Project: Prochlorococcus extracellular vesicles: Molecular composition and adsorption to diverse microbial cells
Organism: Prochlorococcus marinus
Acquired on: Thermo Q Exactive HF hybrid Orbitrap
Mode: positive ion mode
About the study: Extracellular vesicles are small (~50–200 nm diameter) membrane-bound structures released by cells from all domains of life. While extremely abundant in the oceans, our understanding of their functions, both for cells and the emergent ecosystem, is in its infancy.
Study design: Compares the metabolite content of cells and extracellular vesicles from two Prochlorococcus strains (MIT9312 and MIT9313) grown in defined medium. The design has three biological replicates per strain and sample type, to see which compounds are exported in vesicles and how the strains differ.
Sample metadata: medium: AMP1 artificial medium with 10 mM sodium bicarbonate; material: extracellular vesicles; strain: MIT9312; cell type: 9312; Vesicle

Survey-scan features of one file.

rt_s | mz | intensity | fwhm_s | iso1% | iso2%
632 | 276.919 | 7.9e4 | 6 | - | -
632 | 258.984 | 6.3e4 | 8 | - | -
632 | 138.091 | 5.7e4 | 19 | - | -
632 | 177.965 | 5.1e4 | 6 | - | -
632 | 123.055 | 4.6e4 | 13 | - | -
633 | 101.108 | 4.1e5 | 97 | - | -
633 | 119.082 | 3.5e5 | 4 | - | -
633 | 105.043 | 1.4e5 | 162 | - | -
633 | 80.948 | 1.2e5 | 13 | - | -
633 | 273.967 | 8.9e4 | 9 | - | -
633 | 275.964 | 6.1e4 | 9 | - | -
633 | 232.941 | 5.1e4 | 9 | - | -
633 | 251.991 | 4.9e4 | 48 | - | -
633 | 244.984 | 4.4e4 | 11 | - | -
633 | 82.945 | 4.3e4 | 15 | - | -
633 | 143.118 | 4.2e4 | 16 | - | -
634 | 165.071 | 4.0e5 | 6 | - | -
634 | 261.984 | 9.6e4 | 9 | - | -
634 | 255.953 | 9.5e4 | 10 | - | -
634 | 256.987 | 8.9e4 | 9 | - | -
634 | 235.143 | 7.8e4 | 14 | - | -
634 | 274.921 | 6.1e4 | 6 | - | -
634 | 121.076 | 4.6e4 | 136 | - | -
634 | 113.060 | 4.3e4 | 20 | - | -
634 | 278.963 | 4.2e4 | 9 | - | -
635 | 240.023 | 5.7e5 | 21 | 22 | 54
635 | 198.997 | 2.4e5 | 12 | 23 | 60
635 | 234.077 | 2.0e5 | 66 | - | -
635 | 224.128 | 2.0e5 | 661 | - | -
635 | 256.955 | 8.7e4 | 8 | - | -
635 | 242.987 | 7.2e4 | 12 | - | -
635 | 258.953 | 6.2e4 | 9 | - | -
635 | 257.950 | 5.9e4 | 10 | - | -
635 | 272.933 | 4.5e4 | 4 | - | -
635 | 292.023 | 4.4e4 | 12 | - | -
636 | 214.974 | 2.0e5 | 14 | - | -
636 | 182.996 | 8.1e4 | 15 | - | -
636 | 225.030 | 5.1e4 | 82 | - | -
636 | 313.995 | 5.0e4 | 9 | - | -
637 | 309.041 | 1.7e5 | 69 | - | -
637 | 180.999 | 1.7e5 | 17 | - | -
637 | 195.121 | 1.7e5 | 79 | - | -
637 | 391.094 | 1.6e5 | 78 | - | -
637 | 256.001 | 8.7e4 | 15 | - | -
637 | 216.972 | 8.6e4 | 13 | - | -
637 | 230.140 | 8.3e4 | 48 | - | -
637 | 200.176 | 7.5e4 | 19 | - | -
637 | 245.186 | 6.1e4 | 165 | - | -
637 | 244.018 | 5.3e4 | 13 | - | -
637 | 286.977 | 5.2e4 | 11 | - | -
637 | 98.097 | 4.5e4 | 22 | - | -
638 | 367.094 | 3.3e5 | 57 | - | -
638 | 183.160 | 1.7e5 | 21 | - | -
638 | 169.074 | 7.3e4 | 9 | - | -
638 | 271.931 | 4.4e4 | 10 | - | -
639 | 114.103 | 4.5e5 | 4 | - | -
639 | 178.123 | 2.7e5 | 26 | - | -
639 | 113.108 | 2.4e5 | 4 | - | -
639 | 148.097 | 1.6e5 | 429 | - | -
639 | 153.113 | 1.1e5 | 7 | - | -
639 | 169.108 | 8.9e4 | 7 | - | -
639 | 184.037 | 7.7e4 | 56 | - | -
639 | 144.113 | 6.2e4 | 17 | - | -
639 | 203.036 | 4.9e4 | 34 | - | -
639 | 154.134 | 4.8e4 | 12 | - | -
639 | 180.113 | 4.5e4 | 16 | - | -
640 | 143.120 | 6.3e4 | 23 | - | -
640 | 239.952 | 5.0e4 | 20 | - | -
641 | 275.091 | 2.4e5 | 76 | 22 | -
641 | 152.036 | 1.5e5 | 159 | - | -
641 | 454.960 | 6.5e4 | 27 | - | -
641 | 242.039 | 4.3e4 | 11 | - | -
641 | 193.134 | 4.3e4 | 63 | - | -
642 | 449.147 | 1.8e5 | 70 | - | -
642 | 208.039 | 1.7e5 | 162 | - | -
642 | 196.976 | 4.2e4 | 23 | - | -
643 | 240.986 | 1.0e5 | 25 | - | -
643 | 124.038 | 8.1e4 | 48 | - | -
643 | 396.970 | 6.3e4 | 26 | - | -
643 | 439.995 | 5.1e4 | 28 | - | -
644 | 167.013 | 2.1e5 | 160 | - | -
644 | 169.046 | 8.1e4 | 160 | - | -
644 | 237.955 | 7.2e4 | 29 | - | -
644 | 187.144 | 6.1e4 | 37 | - | -
644 | 201.973 | 4.3e4 | 27 | - | -
645 | 138.027 | 1.1e5 | 160 | - | -
645 | 226.103 | 5.7e4 | 52 | - | -
645 | 207.059 | 4.3e4 | 21 | - | -
646 | 165.064 | 1.8e5 | 21 | - | -
646 | 125.045 | 8.2e4 | 157 | - | -
647 | 179.054 | 4.8e5 | 160 | - | -
647 | 130.047 | 3.6e5 | 9 | - | -
647 | 201.039 | 3.6e5 | 152 | - | -
647 | 166.071 | 3.1e5 | 160 | - | -
647 | 110.009 | 4.6e4 | 147 | - | -
647 | 243.016 | 4.4e4 | 21 | - | -
648 | 234.070 | 1.3e5 | 8 | - | -
648 | 352.980 | 6.9e4 | 33 | - | -
648 | 171.074 | 6.1e4 | 6 | - | -
648 | 277.088 | 5.2e4 | 30 | - | -
648 | 185.077 | 4.7e4 | 45 | - | -
648 | 209.052 | 1.9e5 | 150 | - | -
648 | 394.007 | 7.8e4 | 29 | - | -
648 | 115.060 | 6.4e4 | 47 | - | -
648 | 279.001 | 5.5e4 | 22 | - | -
648 | 167.061 | 5.1e4 | 21 | - | -
648 | 354.051 | 4.6e4 | 57 | - | -
649 | 259.008 | 9.5e4 | 92 | - | -
650 | 94.546 | 1.5e5 | 12 | - | -
650 | 314.002 | 1.1e5 | 26 | - | -
650 | 274.057 | 7.4e4 | 80 | - | -
650 | 302.925 | 4.7e4 | 23 | - | -
651 | 269.010 | 2.2e5 | 30 | - | -
651 | 209.026 | 4.3e4 | 23 | - | -
652 | 119.082 | 3.6e5 | 8 | - | -
652 | 153.033 | 1.9e5 | 156 | - | -
652 | 140.004 | 7.5e4 | 33 | - | -
652 | 195.032 | 6.1e4 | 32 | - | -
653 | 183.028 | 5.4e5 | 147 | - | -
653 | 200.042 | 3.1e5 | 157 | 10 | -
653 | 437.997 | 1.1e5 | 28 | - | -
653 | 142.119 | 1.0e5 | 48 | - | -
653 | 267.976 | 8.5e4 | 25 | - | -
653 | 254.967 | 7.9e4 | 29 | - | -
653 | 179.997 | 7.1e4 | 145 | - | -
653 | 254.999 | 6.5e4 | 27 | - | -
653 | 438.998 | 6.2e4 | 29 | - | -
654 | 239.021 | 6.2e5 | 31 | - | -
654 | 140.067 | 9.3e4 | 36 | - | -
654 | 233.980 | 8.1e4 | 27 | - | -
654 | 333.081 | 6.0e4 | 29 | - | -
654 | 498.951 | 5.9e4 | 26 | - | -
654 | 328.978 | 5.7e4 | 25 | - | -
654 | 84.012 | 5.4e4 | 154 | - | -
654 | 239.964 | 4.8e4 | 22 | - | -
654 | 167.061 | 4.6e4 | 19 | - | -
654 | 185.026 | 4.3e4 | 25 | - | -
655 | 237.987 | 5.1e5 | 27 | - | -
655 | 225.021 | 4.7e5 | 30 | - | -
655 | 241.019 | 2.5e5 | 29 | - | -
655 | 238.988 | 2.1e5 | 29 | - | -
655 | 227.018 | 1.5e5 | 29 | - | -
655 | 142.054 | 6.6e4 | 157 | - | -
655 | 295.978 | 5.3e4 | 24 | - | -
656 | 165.064 | 2.0e5 | 10 | - | -
656 | 155.982 | 1.0e5 | 147 | - | -
656 | 171.185 | 6.9e4 | 31 | - | -
656 | 156.991 | 5.1e4 | 147 | - | -
656 | 104.082 | 4.9e4 | 173 | - | -
657 | 82.014 | 3.3e5 | 159 | - | -
657 | 94.546 | 1.5e5 | 16 | - | -
657 | 350.017 | 6.3e4 | 31 | - | -
657 | 83.015 | 5.3e4 | 151 | - | -
658 | 199.006 | 1.8e5 | 34 | - | -
659 | 238.951 | 5.5e4 | 21 | - | -
659 | 160.133 | 4.7e4 | 239 | - | -
660 | 225.207 | 2.7e5 | 176 | - | -
660 | 112.062 | 6.5e4 | 24 | - | -
660 | 247.960 | 4.4e4 | 16 | - | -
661 | 165.051 | 1.5e5 | 160 | - | -
661 | 111.069 | 1.3e5 | 11 | - | -
661 | 587.453 | 7.3e4 | 152 | - | -
661 | 415.211 | 4.6e4 | 110 | - | -
661 | 91.051 | 4.6e4 | 132 | - | -
662 | 104.107 | 3.1e5 | 27 | - | -
663 | 157.074 | 4.8e5 | 14 | - | -
664 | 130.086 | 3.3e5 | 753 | - | -
664 | 256.088 | 7.9e4 | 9 | - | -
664 | 270.031 | 6.1e4 | 9 | - | -
664 | 313.044 | 5.2e4 | 17 | - | -
665 | 95.061 | 5.2e5 | 188 | - | -
665 | 197.096 | 4.5e5 | 9 | 12 | 14
665 | 255.087 | 2.5e5 | 10 | - | -
665 | 271.064 | 9.7e4 | 8 | - | -
665 | 195.028 | 8.8e4 | 8 | - | -
665 | 134.101 | 7.4e4 | 8 | - | -
665 | 343.066 | 4.3e4 | 7 | - | -
666 | 238.123 | 2.9e5 | 10 | 14 | 17
666 | 196.062 | 2.2e5 | 9 | - | -
666 | 254.053 | 1.5e5 | 10 | 27 | 28
666 | 343.054 | 9.7e4 | 8 | - | -
666 | 257.084 | 7.6e4 | 8 | - | -
666 | 164.093 | 7.3e4 | 11 | - | -
666 | 313.077 | 5.8e4 | 10 | - | -
666 | 141.085 | 4.7e4 | 10 | - | -
668 | 142.111 | 5.3e5 | 314 | - | -
668 | 250.051 | 5.8e4 | 44 | - | -
668 | 171.088 | 5.6e4 | 57 | - | -
668 | 130.123 | 2.7e5 | 64 | - | -
668 | 147.113 | 7.6e4 | 125 | - | -
668 | 188.093 | 4.4e4 | 115 | - | -
668 | 272.970 | 4.3e4 | 65 | - | -
669 | 94.546 | 1.4e5 | 13 | - | -
669 | 251.223 | 5.1e4 | 38 | - | -
671 | 128.954 | 4.5e5 | 145 | - | -
671 | 186.222 | 5.6e4 | 115 | - | -
671 | 220.170 | 5.1e4 | 113 | - | -
674 | 373.093 | 7.2e4 | 46 | - | -
674 | 156.042 | 4.9e4 | 67 | - | -
674 | 102.075 | 4.4e4 | 138 | - | -
